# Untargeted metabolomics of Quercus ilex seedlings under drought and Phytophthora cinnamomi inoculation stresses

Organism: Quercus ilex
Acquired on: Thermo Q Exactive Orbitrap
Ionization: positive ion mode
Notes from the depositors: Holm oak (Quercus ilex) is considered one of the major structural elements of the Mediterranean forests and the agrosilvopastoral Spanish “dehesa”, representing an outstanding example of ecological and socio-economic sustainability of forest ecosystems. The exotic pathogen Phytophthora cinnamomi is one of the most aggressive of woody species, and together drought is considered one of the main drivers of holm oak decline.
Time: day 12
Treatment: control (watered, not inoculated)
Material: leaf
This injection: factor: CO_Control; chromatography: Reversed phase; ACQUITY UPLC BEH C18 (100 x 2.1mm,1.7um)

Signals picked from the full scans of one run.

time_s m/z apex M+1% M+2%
24 181.002 2.5e6 - -
24 314.953 2.4e6 - -
24 270.945 2.4e6 - -
24 77.008 2.2e6 - -
24 224.989 2.2e6 - -
24 415.955 2.1e6 - -
24 233.923 2.0e6 - -
24 284.925 2.0e6 - -
24 301.975 2.0e6 - -
24 261.045 1.9e6 - -
24 256.930 1.8e6 - -
24 316.951 1.7e6 - -
24 260.994 1.7e6 - -
24 225.986 1.7e6 - -
24 124.973 1.7e6 - -
24 304.969 1.6e6 - -
24 512.885 1.6e6 - -
24 229.893 1.5e6 - -
24 468.913 1.5e6 - -
24 134.958 1.4e6 - -
24 175.045 1.4e6 - -
24 208.989 1.3e6 - -
24 109.005 1.3e6 - -
25 160.045 1.2e7 10 -
25 152.046 9.2e6 16 -
25 158.972 9.1e6 - -
25 135.956 8.2e6 - -
25 166.025 6.5e6 20 -
25 115.024 6.2e6 - -
25 172.988 6.1e6 - -
25 115.988 5.6e6 14 81
25 217.951 5.4e6 21 -
25 236.994 5.3e6 - -
25 184.960 3.8e6 - -
25 414.954 3.6e6 - -
25 277.967 3.5e6 - -
25 70.998 3.3e6 - -
25 222.978 3.3e6 - -
25 183.963 3.1e6 - -
25 88.952 3.1e6 - -
25 112.967 3.1e6 - -
25 398.905 3.0e6 41 47
25 156.050 2.9e6 - -
25 401.939 2.8e6 - -
25 302.971 2.6e6 - -
25 166.061 2.5e6 - -
25 177.966 2.3e6 - -
25 269.948 2.3e6 - -
25 138.991 2.3e6 - -
25 312.920 2.2e6 - -
25 254.942 2.1e6 - -
25 496.908 2.1e6 - -
25 145.940 2.1e6 - -
25 383.929 2.0e6 - -
25 328.969 1.9e6 - -
25 416.952 1.8e6 - -
25 261.919 1.8e6 - -
25 75.011 1.7e6 - -
25 348.941 1.7e6 - -
25 124.024 1.6e6 - -
25 299.901 1.6e6 - -
25 157.015 1.6e6 - -
25 497.909 1.5e6 - -
25 346.979 1.4e6 - -
25 190.988 1.4e6 - -
25 242.914 1.3e6 - -
25 127.034 3.8e6 - -
25 239.966 3.2e6 - -
25 163.951 1.9e6 - -
25 188.040 1.8e6 - -
25 289.957 1.6e6 - -
25 498.905 1.6e6 - -
25 155.029 1.4e6 - -
25 385.927 1.3e6 - -
25 89.107 1.3e6 - -
25 130.086 2.3e6 - -
26 268.960 4.2e6 - -
26 318.937 4.1e6 - -
26 154.980 3.6e6 - -
26 168.995 2.5e6 - -
26 334.911 2.2e6 - -
26 199.107 1.8e6 - -
26 152.947 1.7e6 - -
26 220.934 1.6e6 - -
26 402.899 1.5e6 - -
26 204.957 1.2e7 - -
26 288.918 1.1e7 17 -
26 213.074 1.0e7 - -
26 272.944 9.4e6 13 14
26 304.891 7.9e6 - -
26 235.056 7.5e6 - -
26 356.905 5.3e6 - -
26 219.082 4.7e6 - -
26 424.892 4.6e6 - -
26 440.867 4.2e6 - -
26 372.879 3.6e6 - -
26 340.931 3.4e6 - -
26 236.904 3.3e6 - -
26 220.930 3.0e6 - -
26 408.919 2.2e6 - -
26 189.159 2.2e6 - -
26 228.909 1.5e6 - -
26 190.912 1.0e7 - -
26 310.912 8.5e6 - -
26 326.886 7.9e6 - -
26 124.922 7.7e6 - -
26 394.874 7.4e6 - -
26 378.900 7.4e6 - -
26 197.101 7.2e6 - -
26 266.159 7.1e6 11 -
26 260.897 4.7e6 - -
26 294.939 3.8e6 - -
26 244.923 3.6e6 - -
26 342.860 3.5e6 - -
26 492.880 1.8e6 - -
26 210.977 1.4e6 - -
27 185.042 4.9e6 - -
27 144.063 3.0e6 - -
27 249.045 9.2e6 - -
27 267.056 2.8e6 - -
27 180.903 2.8e6 - -
27 241.008 2.0e6 - -
27 180.894 1.8e6 - -
27 251.043 1.3e6 - -
27 233.050 1.0e7 - -
27 96.922 6.2e6 - -
27 155.042 5.8e6 - -
27 142.948 3.6e6 - -
27 158.922 2.3e6 - -
28 266.092 1.2e7 32 -
28 122.081 5.9e6 - -
28 293.084 5.5e6 - -
28 274.089 4.9e6 35 -
28 76.039 4.2e6 - -
28 189.094 3.9e6 - -
28 169.058 3.4e6 - -
28 170.042 3.2e6 - -
28 143.068 2.3e6 - -
28 176.116 2.1e6 - -
28 152.091 1.4e6 - -
28 169.097 1.3e6 - -
28 249.037 1.2e7 - -
28 279.047 1.0e7 - -
28 181.070 8.2e6 - -
28 242.102 4.4e6 - -
28 213.096 4.4e6 - -
28 250.164 4.3e6 - -
28 221.042 3.9e6 - -
28 254.123 3.4e6 - -
28 240.107 3.3e6 - -
28 164.128 2.7e6 - -
28 140.068 2.6e6 - -
28 258.144 2.4e6 - -
28 527.157 2.0e6 - -
28 235.078 1.9e6 - -
28 236.149 1.3e6 - -
28 110.071 1.3e6 - -
28 143.081 1.1e7 - -
28 261.058 7.9e6 - -
28 73.028 6.6e6 - -
28 439.141 5.5e6 - -
28 256.102 4.2e6 - -
28 270.118 3.9e6 - -
28 159.076 3.8e6 - -
28 169.049 3.2e6 - -
28 73.065 2.9e6 - -
28 319.100 2.7e6 - -
28 345.138 2.2e6 - -
28 258.109 2.0e6 - -
28 161.080 2.0e6 - -
28 277.032 1.9e6 - -
28 172.108 1.8e6 - -
28 309.128 1.7e6 - -
28 86.060 1.7e6 - -
28 74.060 1.6e6 - -
28 343.123 1.4e6 - -
29 102.055 1.2e7 - -
29 307.099 9.7e6 - -
29 134.044 8.7e6 - -
29 84.044 7.0e6 - -
29 143.070 6.9e6 - -
29 183.086 6.8e6 - -
29 310.113 6.7e6 - -
29 176.103 6.7e6 - -
29 225.108 6.3e6 - -
29 335.094 5.6e6 - -
29 149.044 5.5e6 - -
29 135.065 5.4e6 - -
29 81.033 5.1e6 - -
29 141.066 4.9e6 - -
29 106.050 4.8e6 - -
29 360.149 4.8e6 - -
29 305.134 4.7e6 - -
29 223.081 4.4e6 - -
29 257.113 4.0e6 - -
29 304.150 3.9e6 - -
29 344.154 3.7e6 - -
29 125.059 3.5e6 - -
29 266.123 3.2e6 - -
29 289.091 3.0e6 - -
29 252.107 2.8e6 - -
29 273.097 2.6e6 - -
29 167.034 2.6e6 - -
29 238.092 2.3e6 - -
29 70.037 2.3e6 - -
29 194.102 2.2e6 - -
29 184.071 2.0e6 - -
29 289.103 2.0e6 - -
29 285.063 1.6e6 - -
29 253.091 1.6e6 - -
29 217.089 1.6e6 - -
29 309.118 1.3e6 - -
29 192.086 1.2e7 - -
29 113.071 1.2e7 - -
29 87.044 1.1e7 - -
29 134.081 1.1e7 - -
29 153.075 1.1e7 - -
29 176.091 9.4e6 - -
29 132.076 9.0e6 - -
29 222.097 8.9e6 10 -
29 113.023 7.0e6 - -
29 282.118 6.0e6 - -
29 202.071 5.8e6 - -
29 93.054 4.5e6 - -
29 128.070 4.5e6 - -
29 159.028 4.4e6 - -
29 105.054 4.2e6 - -
29 141.018 3.7e6 - -
29 123.065 3.1e6 - -
29 255.097 3.0e6 - -
29 363.147 2.6e6 - -
29 273.064 2.5e6 - -
29 178.071 2.3e6 - -
29 155.034 2.2e6 - -
29 179.055 1.9e6 - -
29 272.112 1.9e6 - -
29 235.092 1.8e6 - -
29 75.044 1.7e6 - -
29 355.123 1.6e6 - -
29 161.044 1.4e6 - -
29 402.160 1.3e6 - -
29 191.102 1.0e7 - -
29 115.039 9.2e6 - -
29 357.138 9.0e6 - -
29 264.071 7.1e6 - -
29 70.065 5.1e6 - -
29 287.123 4.3e6 - -
29 268.103 4.1e6 - -
29 174.039 4.1e6 - -
29 110.060 4.0e6 - -
29 90.091 3.8e6 - -
29 144.065 3.4e6 - -
29 391.141 3.4e6 - -
29 322.142 3.2e6 - -
29 161.092 2.0e6 - -
29 368.154 1.9e6 - -
29 190.071 1.8e6 - -
29 272.087 1.7e6 - -
29 119.034 1.6e6 - -
29 244.092 8.2e6 - -
29 194.138 7.9e6 - -
29 287.079 7.9e6 - -
29 385.133 7.2e6 - -
29 253.103 7.0e6 - -
29 302.134 6.6e6 - -
29 131.118 6.4e6 - -
29 259.128 6.3e6 - -
29 167.091 5.6e6 - -
29 321.115 5.6e6 - -
29 74.096 5.5e6 - -
29 186.076 4.9e6 - -
29 137.059 4.9e6 - -
29 257.068 4.6e6 - -
29 202.107 4.6e6 - -
29 93.033 4.6e6 - -
29 218.102 4.0e6 - -
29 189.072 3.6e6 - -
29 176.128 3.5e6 - -
29 217.129 3.1e6 - -
29 114.091 3.0e6 - -
29 199.070 2.8e6 - -
29 162.112 2.8e6 - -
29 190.107 2.4e6 - -
29 163.122 2.3e6 - -
29 125.071 2.0e6 - -
29 203.114 2.0e6 - -
29 172.096 2.0e6 - -
29 208.117 1.9e6 - -
29 173.092 1.9e6 - -
29 179.070 1.8e6 - -
29 189.123 1.8e6 - -
29 201.086 1.8e6 - -
29 224.112 1.7e6 - -
29 308.134 1.7e6 - -
29 269.069 1.7e6 - -
29 234.097 1.7e6 - -
29 335.039 1.6e6 - -
29 321.058 1.6e6 - -
29 149.038 1.5e6 - -
29 87.007 1.4e6 - -
29 344.133 1.3e6 - -
29 278.123 1.3e6 - -
29 179.091 1.3e6 - -
30 306.093 1.2e7 - -
30 119.070 1.0e7 - -
30 150.077 1.0e7 - -
30 183.068 9.5e6 - -
30 867.212 8.6e6 49 18
30 149.081 8.1e6 - -
30 113.059 8.0e6 - -
30 314.091 7.9e6 - -
30 265.091 6.1e6 - -
30 194.117 5.7e6 - -
30 289.070 4.5e6 - -
30 227.058 4.4e6 - -
30 86.096 4.1e6 - -
30 205.118 3.8e6 - -
30 156.065 3.7e6 - -
30 134.060 3.5e6 - -
30 198.076 3.5e6 - -
30 312.129 3.3e6 - -
30 112.087 3.2e6 - -
30 181.053 3.2e6 - -
30 396.149 3.1e6 - -
30 174.112 3.0e6 - -
30 178.107 2.9e6 - -
30 232.118 2.7e6 - -
30 177.039 2.7e6 - -
30 219.086 2.6e6 - -
30 158.117 2.5e6 - -
30 109.065 2.5e6 - -
30 219.097 2.5e6 - -
30 293.098 2.5e6 - -
30 359.100 2.4e6 - -
30 884.209 2.4e6 - -
30 305.065 2.4e6 - -
30 189.050 2.2e6 - -
30 109.031 2.1e6 - -
30 595.144 1.9e6 - -
30 168.065 1.9e6 - -
30 196.096 1.9e6 - -
30 315.071 1.9e6 - -
30 465.066 1.8e6 - -
30 227.091 1.8e6 - -
30 303.013 1.7e6 - -
30 611.139 1.7e6 - -
30 372.149 1.4e6 - -
30 403.126 1.4e6 - -
30 211.027 1.3e6 - -
30 241.074 1.1e7 - -
30 197.047 6.5e6 - -
30 103.039 6.1e6 - -
30 133.049 4.1e6 - -
30 143.034 3.6e6 - -
30 220.118 3.4e6 - -
30 108.081 3.3e6 - -
30 153.054 3.1e6 - -
30 497.092 3.0e6 - -
30 71.049 2.6e6 - -
30 176.055 2.4e6 - -
30 192.050 2.2e6 - -
30 935.077 2.0e6 40 -
30 263.088 1.9e6 - -
30 167.037 1.8e6 - -
30 162.076 6.9e6 - -
30 158.154 2.6e6 - -
30 125.023 2.4e6 - -
30 141.054 2.3e6 - -
30 115.075 1.7e6 - -
31 238.128 7.9e6 11 -
31 173.055 7.8e6 - -
31 79.021 3.9e6 - -
31 169.013 3.6e6 - -
31 131.010 3.1e6 - -
31 307.081 3.0e6 - -
31 226.128 1.9e6 - -
31 158.081 4.5e6 - -
31 280.139 3.7e6 - -
31 172.060 3.1e6 - -
31 123.047 2.5e6 - -
31 160.060 2.2e6 - -
31 256.138 1.9e6 - -
31 107.070 1.8e6 - -
31 298.149 1.6e6 - -
31 222.060 1.0e7 9 -
31 310.149 4.5e6 - -
31 328.160 3.9e6 17 -
31 228.107 2.2e6 - -
31 250.092 2.1e6 - -
31 274.092 1.6e6 - -
31 322.112 1.3e6 - -
32 188.091 8.6e6 10 -
32 300.128 6.2e6 13 -
32 72.081 5.1e6 - -
32 113.034 4.3e6 - -
32 649.218 1.9e6 - -
32 400.181 1.7e6 - -
32 305.084 1.0e7 - -
32 227.016 6.6e6 - -
32 245.076 1.5e6 - -
